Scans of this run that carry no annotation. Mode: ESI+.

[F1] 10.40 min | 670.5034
95.0592;4
99.0173;4
119.0602;5
129.9779;4
135.0951;5
147.9910;16
201.1457;4
244.1767;6
353.2222;4
355.1817;9
381.3429;6
417.2477;4
417.3075;14
428.2357;3
446.2441;6
542.4844;11
543.4940;4
558.3719;20
559.3760;5
560.4973;14
561.4906;6
607.4642;4
608.4794;5
609.4890;6
667.3583;5
667.4991;87
668.5070;48
670.5049;100

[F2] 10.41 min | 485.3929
135.0597;2
191.1322;3
197.0581;2
325.2014;2
483.3277;2
485.3933;100

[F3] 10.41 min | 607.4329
119.0612;1
135.0593;1
147.0934;2
157.0808;1
163.0905;1
165.0706;2
167.0866;1
177.0716;2
183.0971;1
185.1141;1
199.1275;3
253.1792;1
279.1583;1
281.1812;1
296.3188;1
297.1736;1
323.1859;4
324.1975;1
325.2015;1
341.2023;2
351.1825;20
352.1874;6
352.3848;2
353.1992;15
604.4119;2
604.4694;2
605.4708;4
607.4332;100

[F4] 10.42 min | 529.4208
119.0591;1
123.0209;1
181.0627;1
273.1634;1
275.1844;1
276.2558;2
403.3078;1
527.2432;1
527.4044;1
529.4207;100

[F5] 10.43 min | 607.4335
95.0596;3
97.0719;2
121.0745;2
135.0934;2
145.0782;4
161.1124;2
171.0990;2
173.1122;2
184.1124;3
189.1115;2
197.1146;2
299.1840;2
323.1877;14
324.1895;2
325.2061;3
339.1834;2
340.3157;3
341.1953;4
351.1842;16
351.2419;2
352.1903;5
353.1983;15
354.1986;2
355.2157;4
369.1981;2
604.5030;5
605.4592;9
607.4327;100

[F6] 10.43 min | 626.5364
84.9995;14
99.0168;5
105.0455;3
135.0928;3
144.0786;7
161.1107;3
189.1451;3
297.1951;5
298.2016;3
311.2127;5
323.1896;6
325.2089;4
341.2008;3
367.2157;10
368.2157;3
369.2296;8
371.2454;3
383.3610;3
541.0114;4
563.4400;10
564.4439;5
565.4584;4
623.0294;32
623.4630;26
624.0311;10
624.4714;13
624.5175;26
626.5357;100

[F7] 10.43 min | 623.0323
84.9990;16
144.0801;8
297.1923;7
311.2107;8
331.9424;10
351.9505;7
363.2781;29
364.2825;9
367.2165;17
369.2321;8
393.9658;20
413.9695;10
415.9665;12
455.9815;9
457.9778;7
475.9887;20
477.9841;35
540.0032;86
541.0034;9
558.0167;28
559.0129;7
563.4469;15
564.4465;7
619.5248;35
620.5261;31
621.4467;15
621.5291;11
623.0302;100

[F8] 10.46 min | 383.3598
93.0425;18
95.0583;41
105.0433;22
107.0591;19
109.0753;54
119.0610;31
121.0769;19
123.0928;19
133.0785;23
135.0935;39
137.1095;14
147.0948;100
148.0977;12
149.1118;27
159.0979;14
161.1115;88
163.1302;10
173.1117;12
175.1280;32
187.1305;13
189.1472;15
201.1476;12
215.1621;22
229.1800;13
243.1951;9
261.2445;10
301.2767;11
383.3578;54

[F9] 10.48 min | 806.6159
184.0544;1
496.3234;1
803.6207;2
804.6191;1
806.6153;100

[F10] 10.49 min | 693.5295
411.2659;3
412.2664;1
440.2799;1
651.4871;1
691.4913;1
693.5289;100

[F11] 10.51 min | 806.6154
496.3220;1
738.5728;3
739.5715;1
802.6146;1
803.6277;2
804.6271;1
806.6158;100

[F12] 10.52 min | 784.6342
81.0405;3
96.0537;2
184.0552;2
247.2282;4
259.2286;23
260.2326;5
264.2542;3
276.2565;100
277.2598;21
278.2716;3
294.2683;13
295.2726;4
328.3118;22
329.3132;5
366.3286;3
394.3593;4
424.3735;14
425.3762;3
586.5562;28
587.5601;15
588.5694;9
589.5755;2
604.5677;23
605.5699;11
766.6258;11
767.6306;5
781.5942;5
782.5525;3

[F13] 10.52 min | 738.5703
146.9866;1
184.0558;3
220.1524;1
315.1849;1
333.1914;1
358.2991;20
359.3006;4
360.3145;2
376.3154;1
407.2721;2
408.2801;3
409.2820;1
421.3217;1
482.3259;24
483.3285;8
484.3264;2
614.5478;30
615.5518;14
616.5547;3
663.5230;4
664.5342;4
665.5374;2
735.4946;1
735.5514;1
735.6220;1
736.5343;1
736.6118;1
738.5706;100

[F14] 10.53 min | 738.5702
146.9874;2
150.0651;1
184.0537;3
220.1492;1
315.1861;2
333.1941;1
358.3004;23
359.3036;6
360.3124;2
361.3208;1
407.2757;2
408.2835;3
409.2853;1
482.3231;28
483.3272;6
484.3276;2
485.3362;1
614.5491;31
615.5517;13
616.5551;3
663.5273;3
664.5314;4
665.5380;1
735.5002;1
735.5712;1
736.5602;1
738.5699;100

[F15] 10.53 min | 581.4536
105.0433;1
123.0148;1
124.0963;1
133.0797;1
159.0966;1
163.1259;1
209.0603;1
217.1803;1
231.1944;1
264.2564;1
272.2780;1
276.2169;1
283.1914;1
295.1353;1
299.1967;1
322.1728;1
323.1869;4
324.2252;1
325.2044;20
326.2094;3
327.2189;1
495.4131;2
537.4471;1
578.4266;10
578.5800;1
579.3441;2
579.4368;14
581.4529;100

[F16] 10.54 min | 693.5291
95.0553;1
104.0799;2
107.0605;1
128.1196;1
165.1482;1
177.0715;2
277.1270;1
297.1952;2
315.1845;1
317.1945;1
332.2824;2
333.2005;1
339.1855;1
355.1771;1
371.2530;1
393.2883;2
411.2654;4
435.2904;1
436.2822;1
438.2959;1
440.2706;2
560.5001;2
630.5383;1
690.4985;3
690.5488;3
691.4674;4
691.5096;4
693.5295;100

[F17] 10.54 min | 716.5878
109.0760;1
150.0365;8
168.0482;17
169.0527;2
184.0535;2
336.3167;100
337.3197;23
338.3210;3
460.3408;18
461.3452;4
462.3360;1
592.5605;3
713.5331;3
714.5356;3

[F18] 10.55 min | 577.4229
121.0766;3
133.0769;4
135.0957;3
147.0956;3
162.1144;3
163.0565;4
163.1288;4
171.0960;4
233.1366;3
249.1692;3
267.2610;3
276.2240;5
293.1587;3
299.1902;3
304.2220;3
321.1718;8
323.1876;19
325.2076;24
329.1593;3
339.1815;8
341.2043;3
410.3564;3
463.2463;3
519.2948;3
574.4511;9
574.5233;5
575.4585;20
577.4211;100

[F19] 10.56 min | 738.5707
136.0496;1
146.9859;2
150.0685;1
184.0552;2
220.1533;1
315.1822;2
358.3006;23
359.3018;6
360.3202;2
376.3156;1
377.3044;1
407.2766;2
408.2831;4
409.2859;1
482.3237;32
483.3272;7
484.3232;2
614.5471;38
615.5523;17
616.5570;3
663.5294;3
664.5287;5
665.5371;3
735.4983;2
735.5730;2
736.5418;1
736.6045;1
738.5712;100

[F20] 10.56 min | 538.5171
252.2553;11
253.2578;2
256.2489;2
264.2555;100
265.2590;21
266.2630;2
282.2669;17
283.2701;3
502.4971;1
520.5053;2
521.5091;1

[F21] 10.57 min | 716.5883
123.0920;2
150.0367;12
161.1113;2
168.0490;21
184.0555;4
309.1948;2
319.1753;1
336.3164;100
337.3195;20
338.3265;5
354.3325;2
355.1880;2
367.3272;1
369.3461;3
383.3609;2
428.3700;3
429.3759;2
460.3393;17
461.3447;7
462.3445;1
496.2861;2
592.5632;6
593.5646;3
608.4110;2
656.6215;1
713.5275;11
714.0226;2
714.5422;4

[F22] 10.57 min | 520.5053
82.0365;1
95.0586;2
121.0763;1
252.2553;12
253.2589;2
256.2523;2
264.2551;100
265.2593;20
266.2648;2
282.2661;15
283.2678;4
502.4959;2
517.3654;2
518.3658;1
518.4489;2
520.5070;2

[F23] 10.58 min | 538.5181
252.2544;11
253.2582;2
256.2492;2
264.2556;100
265.2586;20
266.2601;2
282.2665;15
283.2716;3
520.5059;2

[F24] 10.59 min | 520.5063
82.0363;1
107.0600;2
109.0733;2
223.0750;1
252.2531;9
253.2573;1
264.2557;100
265.2588;24
266.2629;1
268.2026;2
280.2492;2
282.2662;20
283.2688;5
284.2711;1
291.1067;1
351.1686;1
502.4875;4
503.4939;1
517.3439;1
517.4281;1
517.4594;1
518.3690;2
518.4593;2
520.5000;3

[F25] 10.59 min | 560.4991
107.0588;2
109.0744;2
131.0635;2
135.0943;2
159.0979;4
161.1124;2
164.1004;2
175.0918;2
177.1054;2
181.0687;2
203.1257;2
207.0810;2
233.1351;2
275.1774;2
279.1444;3
302.2738;4
303.1876;3
306.2380;2
417.3345;2
430.3318;4
431.3492;5
434.3734;2
435.3407;7
503.3746;2
557.4537;30
558.4575;26
558.5222;8
560.4938;100

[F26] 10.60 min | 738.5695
146.9884;2
184.0538;11
315.1847;11
316.1885;2
331.1731;2
333.1927;4
355.1841;2
358.3007;12
359.2045;2
359.3049;3
360.3166;3
361.1842;2
421.3231;6
423.3611;2
482.3228;13
483.3278;6
614.5502;37
615.5533;16
616.5597;3
663.5245;7
664.5298;9
665.5255;2
735.4976;2
735.5556;4
735.5938;6
736.5263;6
736.5732;5
738.5695;100

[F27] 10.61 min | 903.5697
503.2422;17
504.2435;6
520.2523;2
521.2540;8
522.2572;3
537.2454;18
538.2547;36
539.2585;15
547.2259;3
565.2443;40
566.2468;14
567.2524;4
581.2734;9
582.2784;5
606.2462;8
607.2574;24
608.2592;7
609.2670;3
624.2587;11
625.2652;100
626.2698;43
627.2716;8
799.5557;4
800.5617;2
885.5574;29
886.5641;17
887.5642;5
903.5691;81

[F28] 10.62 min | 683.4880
138.0308;2
323.2278;2
339.2209;4
340.2269;2
360.2803;18
361.2821;4
362.2943;5
367.2182;4
383.2481;12
384.2515;3
385.2242;1
399.2438;52
400.2471;16
401.2553;2
424.2816;30
425.2849;9
426.2755;3
427.2392;4
445.2514;3
616.5279;31
617.5323;14
618.5368;3
623.4639;3
624.4623;2
665.5060;2
680.5275;100
681.5303;53
683.4872;64

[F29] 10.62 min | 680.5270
138.0305;1
323.2217;1
339.2234;4
360.2815;13
361.2860;2
362.2943;3
363.2970;1
378.2930;2
383.2485;8
384.2498;1
399.2438;27
400.2459;4
424.2800;28
425.2838;7
426.2798;2
427.2412;1
445.2523;1
545.4883;2
600.5294;1
613.5364;1
616.5266;31
617.5313;13
618.5367;3
623.4666;2
677.4529;1
677.5192;2
678.5378;2
680.5268;100

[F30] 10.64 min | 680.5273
138.0301;3
139.0390;2
166.0603;1
222.1317;1
360.2791;15
361.2828;4
362.2941;4
363.2958;1
378.2893;2
383.2461;2
399.2444;6
400.2484;2
424.2802;38
425.2841;8
426.2779;3
515.4449;1
545.4891;2
546.4977;1
600.5295;1
609.4895;1
616.5284;33
617.5320;13
618.5312;2
665.5085;1
677.4857;1
677.5240;2
678.5370;2
680.5278;100

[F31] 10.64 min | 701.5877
83.0570;23
95.0572;27
97.0740;45
121.0759;18
135.0932;20
147.0938;20
149.1100;18
159.0980;23
161.1118;20
173.1120;15
175.1276;30
179.1251;14
201.1460;26
255.1980;40
293.2025;13
295.1028;100
296.1123;20
311.2634;57
319.1761;32
320.2834;71
338.2971;43
384.2866;37
402.2957;79
403.2956;14
409.3802;26
410.3809;16
698.5300;22
699.5273;28

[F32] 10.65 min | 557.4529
98.0327;5
107.0581;2
123.0179;2
123.0534;2
135.0536;4
183.0985;2
252.2195;2
253.2178;7
277.1991;2
283.2547;2
289.0642;2
300.2142;2
301.2053;3
302.2073;3
302.2649;2
327.2174;3
355.0617;4
430.3338;2
431.3504;2
435.3336;2
538.5201;2
555.2891;2
555.4349;25
555.5186;2
557.4514;100

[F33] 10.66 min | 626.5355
84.9991;16
99.0167;14
109.0762;6
135.0957;4
144.0784;4
239.2226;3
297.1939;4
309.2032;2
311.2099;10
312.2127;4
367.2190;6
368.2175;3
369.2286;8
370.2902;2
393.9661;3
559.4755;4
560.4979;3
563.4457;4
565.4623;7
567.4625;2
569.4888;3
623.0325;35
623.4620;14
624.0298;10
624.4709;10
624.5197;20
624.5787;4
626.5372;100

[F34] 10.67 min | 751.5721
91.0277;1
93.0419;1
95.0572;1
107.0599;1
109.0742;1
119.0616;1
121.0757;1
129.0304;1
131.0614;1
133.0785;1
145.0799;1
147.0938;1
163.1298;1
175.1273;1
203.1617;3
269.2139;1
294.3033;2
307.2910;3
330.2729;1
361.2649;16
362.2681;4
392.2850;5
393.2855;1
469.3077;2
611.5400;1
748.5659;1
749.5676;1
751.5724;100

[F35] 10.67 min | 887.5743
503.2416;2
515.2445;2
531.2370;8
532.2402;4
533.2428;1
536.2402;1
548.2441;6
549.2488;13
550.2512;7
559.2328;9
560.2325;3
590.2510;2
591.2600;100
592.2617;44
593.2654;9
607.2534;1
608.2629;19
609.2698;97
610.2733;33
611.2766;9
612.2733;1
869.5646;10
870.5739;6
871.5638;2
884.6312;5
885.5618;3
885.6317;7
887.5732;52

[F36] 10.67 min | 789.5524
145.0441;1
184.0540;2
189.0732;2
194.9876;2
207.0831;2
217.0695;1
226.9345;1
235.0830;1
261.0605;1
279.0751;10
280.0812;2
297.0868;6
298.0858;1
353.1532;3
505.2750;2
617.4029;3
618.4058;2
674.4599;1
677.4240;6
678.4271;3
679.4332;1
729.5300;8
730.5402;6
731.5366;1
786.0585;1
786.5865;15
787.5872;11
789.5526;100

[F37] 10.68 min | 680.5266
138.0320;1
207.0450;2
275.1111;3
325.1962;2
360.2802;11
361.2830;2
362.2902;3
363.2769;1
367.2882;1
378.2820;2
381.1825;1
399.2401;2
424.2798;31
425.2840;7
426.2658;2
434.3238;2
515.4371;4
545.4938;2
546.4878;2
616.5291;29
617.5296;12
618.5364;3
677.4555;4
677.5229;6
678.4747;4
678.5222;3
678.5602;3
680.5276;100

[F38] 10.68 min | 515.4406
79.0232;4
109.0381;4
133.0790;4
135.0882;4
137.0733;5
179.1236;8
256.2518;19
283.2492;13
303.2155;4
502.4949;4
512.2934;4
512.4166;7
512.5035;16
513.2630;5
513.4259;75
513.5085;8
515.4404;100

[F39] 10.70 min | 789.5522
184.0560;1
194.9871;2
207.0857;3
217.0699;1
233.0665;2
235.0838;3
251.0775;2
261.0634;3
279.0741;16
280.0770;2
297.0853;8
298.0878;3
353.1490;3
505.2677;2
506.2723;1
617.4005;5
618.4017;1
673.4684;1
674.4634;2
677.4218;3
678.4247;3
729.5306;10
730.5322;5
731.5348;2
785.5938;1
786.5895;14
787.5934;12
789.5522;100

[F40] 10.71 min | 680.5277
149.1094;2
163.0556;1
223.1243;2
275.1141;3
277.1697;2
360.2780;13
361.2833;2
362.2919;2
363.2968;3
399.2575;1
422.2913;2
423.3011;2
424.2809;22
425.2858;8
426.2796;3
515.4376;3
516.4515;3
545.4865;2
616.5270;26
617.5301;16
618.5427;4
620.5341;2
677.4432;2
677.4781;3
677.5320;12
678.4496;2
678.5375;7
680.5266;100

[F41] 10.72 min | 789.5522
184.0541;2
187.0566;1
189.0730;1
194.9859;3
207.0855;3
233.0655;4
235.0804;2
261.0598;2
279.0737;20
280.0740;1
297.0860;10
298.0885;1
317.1623;1
353.1492;2
505.2722;2
563.4594;1
617.4023;4
618.4033;2
677.4227;6
678.4299;1
729.5302;11
730.5356;5
731.5305;1
735.4824;2
785.6026;1
786.5903;15
787.5949;9
789.5511;100

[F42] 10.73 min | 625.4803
84.9993;6
99.0164;7
144.0773;1
289.9316;2
297.1955;2
311.2123;5
331.9445;3
351.9486;3
369.2313;2
370.2857;2
393.9635;5
395.9555;2
413.9722;2
415.9608;1
455.9851;3
475.9893;4
477.9852;5
540.0045;15
541.0079;4
558.0170;3
559.4673;3
565.4561;5
566.4564;3
622.0279;100
623.0307;28
623.4685;4
623.5218;3
625.4815;39

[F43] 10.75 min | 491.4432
79.0234;7
81.0408;16
83.0560;7
85.0719;14
93.0426;7
95.0582;14
99.0535;6
107.0596;12
109.0753;9
113.0704;69
114.0739;7
121.0750;7
123.0924;8
133.0770;7
141.1065;8
147.0943;10
153.1074;7
155.1203;5
161.1122;7
165.1069;56
166.1120;6
167.1232;8
179.1236;10
217.1788;17
235.1917;50
236.1955;9
253.2026;100
254.2050;18

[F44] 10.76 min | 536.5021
81.0408;5
85.0728;5
95.0567;9
107.0584;6
113.0700;46
114.0725;8
123.0931;5
133.0768;5
147.0936;5
161.1110;6
165.1087;9
179.1258;6
217.1806;9
235.1904;16
236.1913;5
253.2016;100
254.2061;18
262.2406;8
264.2559;29
281.2816;8
282.2724;14
283.2728;7
300.3143;22
365.1653;5
491.4462;10
533.2913;5
533.4594;10
534.4620;9

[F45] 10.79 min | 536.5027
93.0416;17
95.0572;21
109.0731;13
113.0708;18
151.0951;11
165.1091;16
179.1253;11
235.1921;44
253.2029;100
262.2370;13
264.2545;73
278.2667;15
280.2525;32
282.2665;61
283.1896;11
283.2469;11
300.3111;16
305.2512;16
309.0946;20
355.0649;13
365.1772;11
419.2305;11
431.3414;11
432.3482;11
533.3365;12
533.4626;49
534.4520;41
534.5252;19

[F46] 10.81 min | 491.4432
81.0036;5
81.0391;8
85.0717;7
91.0239;3
93.0400;4
95.0218;7
95.0581;4
99.0548;4
105.0456;4
107.0585;7
109.0756;5
111.0590;3
113.0703;15
119.0607;4
133.0773;7
137.0723;3
147.0941;7
151.0893;15
152.0939;6
161.1102;3
165.1076;31
166.1112;5
179.1255;11
235.1904;100
236.1936;24
249.1708;9
253.2018;26
254.2056;6

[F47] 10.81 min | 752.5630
81.0396;5
95.0579;4
105.0455;5
119.0608;6
121.0757;4
129.0312;7
131.0633;6
133.0769;8
135.0930;5
145.0766;4
147.0951;6
171.0987;5
203.1617;14
269.2130;8
294.3030;12
307.2881;15
361.2653;100
362.2699;28
363.2738;4
392.2839;33
393.2891;7
466.3263;5
497.3036;4
611.5422;9
612.5390;4
749.5544;4
749.5939;4
750.5902;6

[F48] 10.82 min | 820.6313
349.1516;2
496.3329;1
816.6187;1
817.6063;2
818.6158;2
820.6312;100

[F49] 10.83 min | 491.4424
79.0252;4
81.0035;7
81.0408;3
85.0716;3
91.0257;2
95.0209;4
95.0582;5
97.0377;3
105.0451;4
107.0586;5
109.0743;2
113.0704;3
123.0920;3
125.0712;2
133.0770;4
137.0743;3
147.0943;4
151.0902;14
152.0924;2
165.1080;26
179.1248;9
193.1392;2
217.1788;4
235.1906;100
236.1929;17
249.1719;7
253.2024;18
254.2074;4

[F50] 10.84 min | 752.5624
79.0235;4
93.0439;4
95.0569;9
97.0370;4
117.0464;4
119.0615;8
121.0761;6
133.0777;6
135.0906;4
147.0974;5
171.0964;4
185.1132;4
203.1613;16
269.2124;7
294.3039;9
307.2881;21
330.2694;6
361.2657;100
362.2702;33
363.2763;4
392.2859;30
393.2917;9
466.3243;4
513.4219;4
611.5410;9
749.5797;10
750.5994;5
752.5692;8

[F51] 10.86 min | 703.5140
168.0442;1
190.1029;1
286.1312;1
304.1437;1
322.1552;2
350.1480;1
367.1259;1
434.2845;1
445.3154;1
462.2750;1
479.2577;4
480.2587;1
591.3867;16
592.3928;5
593.3966;1
700.5486;1
701.5432;1
703.5140;100

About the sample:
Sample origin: Sarcophyton glaucum
Mass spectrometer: maXis
Genotype: clade D
Extract: dichloromethane-methanol (1:1)
Method: C18 reverse phase, ESI positive, maXis
Latitude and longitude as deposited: 7.70 N, 134.56 E
Material: soft coral tissue, dried
Study: Sarcophyton coral samples from Palau
